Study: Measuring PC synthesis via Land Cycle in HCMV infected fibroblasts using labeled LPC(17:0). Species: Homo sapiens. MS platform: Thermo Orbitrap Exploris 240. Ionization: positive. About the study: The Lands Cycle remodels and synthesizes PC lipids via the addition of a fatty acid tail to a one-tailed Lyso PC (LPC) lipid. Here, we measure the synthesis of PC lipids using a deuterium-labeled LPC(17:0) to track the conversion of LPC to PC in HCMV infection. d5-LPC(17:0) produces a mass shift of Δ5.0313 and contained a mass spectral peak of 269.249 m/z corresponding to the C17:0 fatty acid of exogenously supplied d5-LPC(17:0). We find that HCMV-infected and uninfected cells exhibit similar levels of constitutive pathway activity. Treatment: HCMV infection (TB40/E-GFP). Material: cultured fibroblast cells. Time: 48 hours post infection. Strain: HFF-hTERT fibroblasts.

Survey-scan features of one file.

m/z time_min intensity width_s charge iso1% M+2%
209.2012 8.53 5.6e4 8 - - -
747.7334 8.55 5.5e5 4 1 45 -
822.6802 8.55 3.3e5 6 1 37 62
800.6966 8.55 2.6e5 4 - - -
840.7022 8.55 2.3e5 12 - - -
773.7292 8.55 2.2e5 4 1 46 -
733.7178 8.55 1.4e5 4 - - -
684.5686 8.55 1.0e5 3 - - -
716.6757 8.55 8.0e4 7 - - -
441.2978 8.55 6.9e4 19 - - -
764.6391 8.56 2.1e5 22 - - -
694.5907 8.56 1.1e5 3 - - -
748.5269 8.56 1.1e5 7 - - -
704.6393 8.56 8.9e4 3 - - -
861.6807 8.56 6.9e4 11 - - -
775.6394 8.59 2.5e5 20 - - -
608.5975 8.59 1.9e5 4 - - -
630.5793 8.59 1.5e5 3 - - -
622.6129 8.59 1.4e5 4 - - -
808.6207 8.59 9.7e4 17 - - -
848.6130 8.59 7.6e4 7 - - -
823.6655 8.60 4.0e5 13 1 51 13
590.5870 8.60 3.8e5 4 1 46 -
724.5269 8.60 2.5e5 6 1 43 -
848.6946 8.60 2.4e5 5 1 33 -
821.6792 8.60 2.3e5 14 - - -
826.7128 8.60 1.9e5 4 - - -
782.6505 8.60 1.5e5 7 1 52 -
800.6517 8.60 1.3e5 23 1 56 -
666.6393 8.60 1.2e5 4 - - -
765.6421 8.60 1.2e5 18 - - -
668.5822 8.60 1.0e5 21 1 50 -
904.6387 8.60 8.8e4 5 - - -
891.6518 8.60 8.7e4 10 - - -
866.7431 8.60 8.1e4 5 - - -
382.1706 8.60 6.7e4 18 - - -
610.4099 8.60 5.9e4 15 - - -
848.7323 8.60 5.1e4 13 - - -
794.6859 8.61 4.6e5 4 1 53 -
913.8163 8.61 2.4e5 4 1 51 -
780.5872 8.61 1.5e5 7 1 50 -
682.5977 8.61 1.3e5 4 - - -
632.6337 8.61 1.2e5 4 - - -
850.6523 8.61 1.0e5 3 - - -
804.6930 8.61 7.6e4 7 - - -
917.6678 8.61 6.6e4 9 - - -
809.5868 8.61 6.4e4 19 - - -
492.4261 8.61 5.7e4 16 - - -
665.5692 8.61 5.3e4 14 - - -
849.6808 8.63 3.5e5 11 1 47 13
758.6051 8.63 3.3e5 9 - - -
552.5351 8.63 2.9e5 7 1 38 -
722.6653 8.63 2.6e5 7 1 45 -
653.6554 8.63 2.3e5 6 1 35 -
593.4662 8.63 7.6e4 9 - - -
854.6622 8.64 3.4e5 19 - - -
313.2736 8.64 3.1e5 4 - - -
327.2892 8.64 3.0e5 4 - - -
621.4854 8.64 2.2e5 4 - - -
670.6338 8.64 1.5e5 4 - - -
728.6554 8.64 1.5e5 4 - - -
649.5178 8.64 1.2e5 4 - - -
859.6934 8.64 1.1e5 16 - - -
574.5167 8.64 1.1e5 5 - - -
610.5425 8.64 1.0e5 4 - - -
642.6028 8.64 8.0e4 5 - - -
848.6513 8.64 8.0e4 20 1 56 -
644.5619 8.64 6.9e4 4 - - -
634.6131 8.65 6.0e5 7 1 42 -
656.5949 8.65 4.4e5 4 1 46 -
643.5269 8.65 4.2e5 7 1 57 -
692.6545 8.65 1.9e5 5 1 60 -
520.5087 8.65 1.8e5 4 - - -
732.6475 8.65 1.5e5 4 - - -
735.7333 8.65 1.4e5 7 - - -
310.3103 8.65 1.3e5 3 - - -
680.7023 8.67 6.3e5 4 1 54 -
730.6128 8.67 4.7e5 4 1 55 -
603.5347 8.67 3.7e5 6 1 43 -
615.5796 8.67 3.5e5 4 1 36 -
750.5425 8.67 2.1e5 6 1 46 -
860.6943 8.67 2.0e5 4 - - -
652.6712 8.67 2.0e5 4 - - -
838.7115 8.67 1.6e5 4 - - -
296.2947 8.67 1.1e5 6 - - -
930.6541 8.67 9.3e4 4 - - -
666.6870 8.67 9.2e4 8 - - -
645.5447 8.67 8.9e4 3 - - -
655.5981 8.68 6.1e5 4 - - -
382.3316 8.68 5.6e5 4 1 19 -
354.3002 8.68 4.0e5 4 - - -
725.6761 8.68 4.0e5 4 1 44 -
662.5715 8.68 2.9e5 5 1 51 -
697.6444 8.68 2.4e5 4 - - -
667.5269 8.68 1.9e5 5 1 58 -
311.2944 8.68 1.7e5 4 - - -
746.6653 8.68 1.4e5 3 - - -
730.6916 8.68 7.8e4 7 - - -
855.6656 8.70 2.0e5 13 1 37 -
283.2631 8.70 1.9e5 4 - - -
842.6624 8.71 6.3e5 16 1 51 18
847.6948 8.71 9.0e4 16 - - -
892.7586 8.71 6.8e4 4 - - -
924.7038 8.71 6.1e4 4 - - -
592.6028 8.72 6.1e4 3 - - -
420.2188 8.72 6.0e4 21 - - -
632.5972 8.74 3.1e5 4 1 45 -
650.5717 8.74 1.3e5 4 - - -
655.5269 8.74 1.0e5 4 - - -
806.6030 8.74 8.1e4 7 - - -
591.5346 8.75 5.7e5 5 1 39 -
710.6653 8.75 5.0e5 5 1 53 -
610.6131 8.75 2.7e5 3 1 44 -
706.6129 8.75 2.0e5 4 1 49 -
631.6029 8.75 1.9e5 4 - - -
636.5582 8.75 1.7e5 5 - - -
327.2893 8.75 1.7e5 4 - - -
790.6547 8.75 1.7e5 16 1 44 -
339.2892 8.75 1.5e5 5 - - -
715.6967 8.75 1.1e5 3 - - -
762.5427 8.75 8.6e4 6 1 54 -
668.6186 8.75 7.6e4 4 - - -
517.4468 8.75 5.9e4 8 - - -
675.5332 8.75 5.2e4 3 - - -
814.7115 8.76 2.2e5 4 - - -
836.6942 8.76 2.0e5 4 1 48 -
642.6181 8.76 1.6e5 4 1 44 -
660.6139 8.76 1.6e5 31 1 44 -
660.6288 8.76 1.3e5 6 1 66 -
647.5012 8.76 1.0e5 4 - - -
682.6089 8.76 9.1e4 9 - - -
682.6339 8.76 7.3e4 4 - - -
874.7480 8.76 6.1e4 14 - - -
803.7006 8.79 3.4e5 13 1 52 15
892.6779 8.79 8.5e4 16 - - -
681.6022 8.81 1.6e5 4 - - -
918.6543 8.81 7.9e4 4 1 71 -
618.6184 8.81 7.5e4 3 - - -
282.2790 8.81 5.8e4 11 - - -
723.7333 8.82 4.4e5 3 1 55 -
641.6270 8.82 4.1e5 20 - - -
721.5948 8.82 3.1e5 4 1 51 -
636.6288 8.82 1.8e5 6 1 45 -
716.6396 8.82 1.8e5 4 1 56 -
749.7293 8.82 1.6e5 3 - - -
664.6237 8.82 1.4e5 5 - - -
738.5426 8.82 1.3e5 6 1 58 -
586.5918 8.82 1.0e5 4 - - -
649.6130 8.82 9.1e4 3 - - -
709.7177 8.82 8.4e4 3 - - -
789.6551 8.82 6.3e4 10 - - -
826.7122 8.83 5.8e5 5 1 56 -
808.7010 8.83 1.4e5 3 - - -
895.6387 8.83 9.8e4 9 - - -
922.6582 8.83 7.8e4 13 - - -
834.6361 8.83 7.3e4 6 - - -
663.4956 8.85 6.3e5 5 1 41 -
715.5090 8.85 2.2e5 4 - - -
905.6681 8.85 1.9e5 14 1 57 -
577.5167 8.85 1.8e5 3 - - -
625.5399 8.85 1.7e5 4 1 41 -
850.6285 8.85 8.9e4 6 - - -
427.3692 8.85 6.9e4 7 - - -
864.5701 8.85 6.2e4 10 - - -
724.6444 8.86 3.4e5 6 1 43 -
830.6632 8.86 2.8e5 13 - - -
669.5770 8.86 2.2e5 6 - - -
555.5347 8.86 1.5e5 3 - - -
537.5241 8.86 1.4e5 3 - - -
863.6964 8.86 1.2e5 14 1 57 -
850.6677 8.86 9.8e4 22 - - -
705.4806 8.86 7.7e4 3 - - -
657.5426 8.86 6.4e4 6 - - -
798.6810 8.86 6.1e4 14 - - -
775.7442 8.87 6.2e5 4 1 62 -
674.6242 8.87 5.8e5 4 1 66 -
638.6079 8.87 5.3e5 4 1 54 -
735.7330 8.87 5.0e5 4 1 64 -
696.6054 8.87 3.5e5 4 1 56 -
686.5839 8.87 3.1e5 4 1 40 -
612.6076 8.87 2.9e5 4 1 48 -
739.7280 8.87 2.1e5 3 - - -
663.5332 8.87 2.1e5 6 1 35 -
738.5976 8.87 1.8e5 3 - - -
707.7018 8.87 1.5e5 3 - - -
660.5908 8.87 1.3e5 4 1 43 -
695.6102 8.87 1.1e5 3 - - -
692.6347 8.87 9.4e4 4 - - -
619.6029 8.87 7.6e4 3 - - -
748.7351 8.87 7.3e4 6 - - -
225.1961 8.87 5.5e4 15 - - -
646.4732 8.87 5.4e4 15 - - -
327.2893 8.89 4.7e5 4 - - -
1267.1484 8.89 4.1e5 4 1 93 38
1244.0598 8.89 2.2e5 4 1 51 -
692.6657 8.89 1.9e5 3 - - -
774.7481 8.89 1.6e5 5 - - -
826.6681 8.89 1.3e5 21 - - -
673.6292 8.89 1.2e5 4 - - -
761.7287 8.89 1.2e5 3 - - -
